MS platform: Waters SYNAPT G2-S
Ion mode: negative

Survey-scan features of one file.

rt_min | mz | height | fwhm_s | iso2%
2.67 | 504.008 | 1.4e3 | 5 | -
2.67 | 518.151 | 5.4e2 | 3 | -
2.68 | 331.091 | 1.6e3 | 4 | -
2.68 | 309.109 | 1.4e3 | 5 | -
2.68 | 611.137 | 1.2e3 | 5 | -
2.68 | 128.036 | 6.9e2 | 5 | -
2.68 | 639.982 | 5.3e2 | 6 | -
2.68 | 291.097 | 4.7e2 | 7 | -
2.68 | 469.239 | 4.7e2 | 6 | -
2.72 | 594.097 | 1.3e3 | 4 | -
2.72 | 662.083 | 1.2e3 | 5 | -
2.72 | 240.028 | 4.0e2 | 8 | -
2.73 | 254.918 | 4.0e2 | 12 | -
2.75 | 267.073 | 1.4e3 | 6 | -
2.80 | 586.857 | 4.8e2 | 17 | -
2.83 | 639.118 | 1.7e3 | 4 | -
2.83 | 661.099 | 1.3e3 | 4 | -
2.83 | 654.844 | 4.4e2 | 10 | -
2.83 | 729.085 | 4.2e2 | 5 | -
2.87 | 398.867 | 4.7e2 | 21 | -
2.88 | 364.102 | 6.3e2 | 11 | -
2.90 | 374.086 | 3.5e3 | 5 | -
2.90 | 271.076 | 1.3e3 | 5 | -
2.92 | 450.080 | 6.7e2 | 6 | -
2.92 | 514.892 | 5.8e2 | 15 | -
2.94 | 258.075 | 5.6e2 | 9 | -
3.03 | 512.033 | 4.1e2 | 8 | -
3.05 | 88.040 | 3.1e3 | 6 | -
3.05 | 308.073 | 2.8e3 | 5 | -
3.05 | 240.085 | 2.0e3 | 6 | -
3.05 | 146.083 | 1.6e3 | 5 | -
3.05 | 172.992 | 1.5e3 | 11 | -
3.05 | 376.060 | 1.3e3 | 7 | -
3.05 | 302.056 | 1.1e3 | 6 | -
3.05 | 354.078 | 1.1e3 | 7 | -
3.05 | 459.197 | 1.0e3 | 4 | -
3.05 | 370.043 | 8.8e2 | 5 | -
3.05 | 444.047 | 8.4e2 | 7 | -
3.05 | 422.066 | 8.4e2 | 9 | -
3.05 | 276.062 | 7.4e2 | 5 | -
3.05 | 490.053 | 6.5e2 | 9 | -
3.05 | 438.030 | 5.7e2 | 4 | -
3.05 | 330.117 | 5.0e2 | 6 | -
3.07 | 608.043 | 1.9e3 | 5 | -
3.07 | 556.025 | 6.8e2 | 4 | -
3.07 | 294.022 | 4.3e2 | 4 | -
3.08 | 540.056 | 3.1e3 | 4 | -
3.08 | 404.082 | 1.2e3 | 4 | -
3.08 | 676.029 | 1.2e3 | 4 | -
3.08 | 744.020 | 8.7e2 | 4 | -
3.08 | 134.048 | 5.8e2 | 4 | -
3.08 | 534.040 | 5.5e2 | 4 | -
3.08 | 157.012 | 5.0e2 | 19 | -
3.08 | 243.047 | 4.5e2 | 14 | -
3.08 | 812.006 | 4.1e2 | 4 | -
3.08 | 630.027 | 4.0e2 | 4 | -
3.10 | 194.905 | 7.8e2 | 16 | -
3.10 | 265.026 | 5.4e2 | 9 | -
3.12 | 146.961 | 8.7e2 | 30 | -
3.12 | 298.942 | 5.9e2 | 29 | -
3.15 | 378.918 | 1.4e3 | 45 | -
3.16 | 396.129 | 5.4e2 | 5 | -
3.16 | 189.067 | 4.4e2 | 9 | -
3.20 | 384.935 | 1.8e3 | 56 | -
3.20 | 242.047 | 7.8e2 | 15 | -
3.20 | 588.897 | 6.8e2 | 54 | -
3.20 | 254.927 | 5.6e2 | 22 | -
3.20 | 174.060 | 4.9e2 | 6 | -
3.20 | 686.140 | 4.5e2 | 8 | -
3.20 | 238.932 | 4.3e2 | 18 | -
3.22 | 117.056 | 7.2e2 | 18 | -
3.22 | 582.881 | 5.3e2 | 16 | -
3.23 | 185.043 | 7.0e2 | 5 | -
3.23 | 339.868 | 6.5e2 | 47 | -
3.25 | 382.895 | 5.7e2 | 21 | -
3.25 | 360.913 | 5.2e2 | 19 | -
3.27 | 452.922 | 1.5e3 | 48 | -
3.27 | 272.021 | 7.9e2 | 4 | -
3.28 | 316.948 | 3.1e3 | 57 | -
3.28 | 520.910 | 9.9e2 | 46 | -
3.30 | 263.066 | 5.0e2 | 8 | -
3.33 | 345.070 | 8.7e2 | 5 | -
3.33 | 174.040 | 8.1e2 | 7 | -
3.35 | 292.926 | 4.9e2 | 53 | -
3.38 | 128.017 | 9.9e2 | 7 | -
3.38 | 186.930 | 4.5e2 | 15 | -
3.40 | 128.019 | 6.4e2 | 6 | -
3.42 | 290.188 | 2.2e3 | 11 | -
3.42 | 584.268 | 1.3e3 | 4 | -
3.42 | 606.250 | 6.7e2 | 4 | -
3.42 | 410.163 | 6.0e2 | 6 | -
3.42 | 432.150 | 5.1e2 | 4 | -
3.45 | 633.115 | 4.2e2 | 4 | -
3.47 | 181.051 | 7.7e2 | 4 | -
3.47 | 611.013 | 7.3e2 | 6 | -
3.47 | 514.893 | 6.6e2 | 13 | -
3.47 | 396.191 | 4.4e2 | 4 | -
3.47 | 253.120 | 4.2e2 | 10 | -
3.48 | 206.032 | 4.3e2 | 11 | -
3.51 | 274.019 | 1.4e3 | 11 | -
3.51 | 227.104 | 1.1e3 | 5 | -
3.51 | 291.099 | 8.6e2 | 6 | -
3.53 | 401.168 | 7.0e2 | 6 | -
3.53 | 242.079 | 5.8e2 | 7 | -
3.55 | 212.001 | 5.1e2 | 6 | -
3.55 | 672.978 | 4.3e2 | 20 | -
3.58 | 530.139 | 9.6e2 | 5 | -
3.58 | 497.014 | 5.8e2 | 14 | -
3.58 | 166.910 | 4.9e2 | 5 | -
3.58 | 259.112 | 4.9e2 | 4 | -
3.60 | 604.989 | 6.3e2 | 14 | -
3.60 | 212.004 | 6.1e2 | 8 | -
3.60 | 746.982 | 5.7e2 | 20 | -
3.60 | 552.121 | 5.5e2 | 4 | -
3.62 | 565.001 | 4.0e2 | 12 | -
3.63 | 678.994 | 8.3e2 | 20 | -
3.63 | 355.023 | 6.0e2 | 19 | -
3.65 | 333.041 | 2.6e3 | 7 | -
3.65 | 361.039 | 2.5e3 | 17 | -
3.65 | 261.042 | 1.9e3 | 10 | 30
3.65 | 701.104 | 1.6e3 | 6 | -
3.65 | 401.027 | 1.3e3 | 18 | -
3.65 | 611.007 | 1.1e3 | 14 | -
3.65 | 469.015 | 9.1e2 | 9 | -
3.65 | 130.066 | 7.2e2 | 8 | -
3.65 | 627.104 | 5.2e2 | 5 | -
3.65 | 587.107 | 5.2e2 | 8 | -
3.65 | 503.140 | 4.5e2 | 5 | -
3.67 | 116.051 | 3.9e3 | 8 | -
3.67 | 497.142 | 3.8e3 | 6 | -
3.67 | 407.045 | 3.3e3 | 12 | -
3.67 | 565.129 | 3.1e3 | 6 | -
3.67 | 451.136 | 3.1e3 | 6 | -
3.67 | 142.066 | 3.0e3 | 6 | -
3.67 | 159.093 | 2.8e3 | 8 | -
3.67 | 339.058 | 2.7e3 | 16 | -
3.67 | 287.035 | 2.7e3 | 11 | -
3.67 | 475.032 | 2.6e3 | 18 | -
3.67 | 633.116 | 2.2e3 | 6 | -
3.67 | 543.020 | 1.9e3 | 11 | -
3.67 | 655.225 | 1.8e3 | 4 | -
3.67 | 446.100 | 1.8e3 | 6 | -
3.67 | 723.213 | 1.3e3 | 5 | -
3.67 | 791.200 | 1.2e3 | 4 | -
3.67 | 315.097 | 1.2e3 | 9 | -
3.67 | 519.125 | 1.2e3 | 6 | -
3.67 | 491.125 | 9.6e2 | 5 | -
3.67 | 537.002 | 9.2e2 | 21 | -
3.67 | 74.025 | 9.0e2 | 5 | -
3.67 | 559.113 | 8.2e2 | 6 | -
3.67 | 769.093 | 7.5e2 | 6 | -
3.67 | 446.136 | 7.4e2 | 6 | -
3.67 | 221.094 | 7.4e2 | 8 | -
3.67 | 587.114 | 7.3e2 | 8 | -
3.67 | 374.157 | 6.9e2 | 9 | -
3.67 | 695.088 | 6.4e2 | 6 | -
3.67 | 423.011 | 6.1e2 | 18 | -
3.67 | 643.157 | 6.0e2 | 8 | -
3.67 | 655.102 | 5.8e2 | 8 | -
3.67 | 837.079 | 5.3e2 | 7 | -
3.67 | 490.999 | 5.1e2 | 10 | -
3.67 | 186.056 | 4.9e2 | 5 | -
3.67 | 303.009 | 4.3e2 | 6 | -
3.67 | 740.964 | 4.1e2 | 18 | -
3.70 | 507.183 | 1.8e3 | 6 | -
3.70 | 800.340 | 1.4e3 | 5 | -
3.70 | 199.088 | 1.4e3 | 6 | -
3.70 | 299.047 | 9.3e2 | 7 | -
3.70 | 575.172 | 4.5e2 | 6 | -
3.70 | 576.145 | 4.3e2 | 5 | -
3.71 | 410.156 | 3.3e3 | 5 | -
3.71 | 358.103 | 5.7e2 | 5 | -
3.71 | 366.130 | 5.5e2 | 5 | -
3.71 | 427.130 | 5.4e2 | 9 | -
3.71 | 367.036 | 5.2e2 | 7 | -
3.73 | 415.183 | 1.0e3 | 5 | -
3.73 | 169.992 | 6.6e2 | 3 | -
3.73 | 437.165 | 6.4e2 | 6 | -
3.73 | 309.089 | 6.2e2 | 24 | -
3.75 | 520.908 | 7.7e2 | 9 | -
3.75 | 237.979 | 7.1e2 | 5 | -
3.75 | 126.002 | 6.7e2 | 9 | -
3.75 | 242.123 | 4.5e2 | 12 | -
3.76 | 405.144 | 6.9e2 | 4 | -
3.78 | 243.880 | 8.3e2 | 70 | -
3.80 | 288.016 | 2.4e3 | 6 | -
3.80 | 463.046 | 1.9e3 | 4 | -
3.80 | 142.051 | 1.8e3 | 5 | -
3.80 | 331.944 | 9.9e2 | 4 | -
3.80 | 167.974 | 5.2e2 | 5 | -
3.80 | 235.961 | 4.8e2 | 3 | -
3.80 | 445.972 | 4.8e2 | 4 | -
3.80 | 173.987 | 4.2e2 | 8 | -
3.80 | 309.996 | 4.2e2 | 7 | -
3.80 | 332.042 | 4.0e2 | 3 | -
3.82 | 190.052 | 2.6e3 | 24 | -
3.82 | 160.041 | 9.2e2 | 10 | -
3.82 | 263.101 | 7.5e2 | 8 | -
3.82 | 146.025 | 4.8e2 | 7 | -
3.83 | 197.130 | 4.7e2 | 15 | -
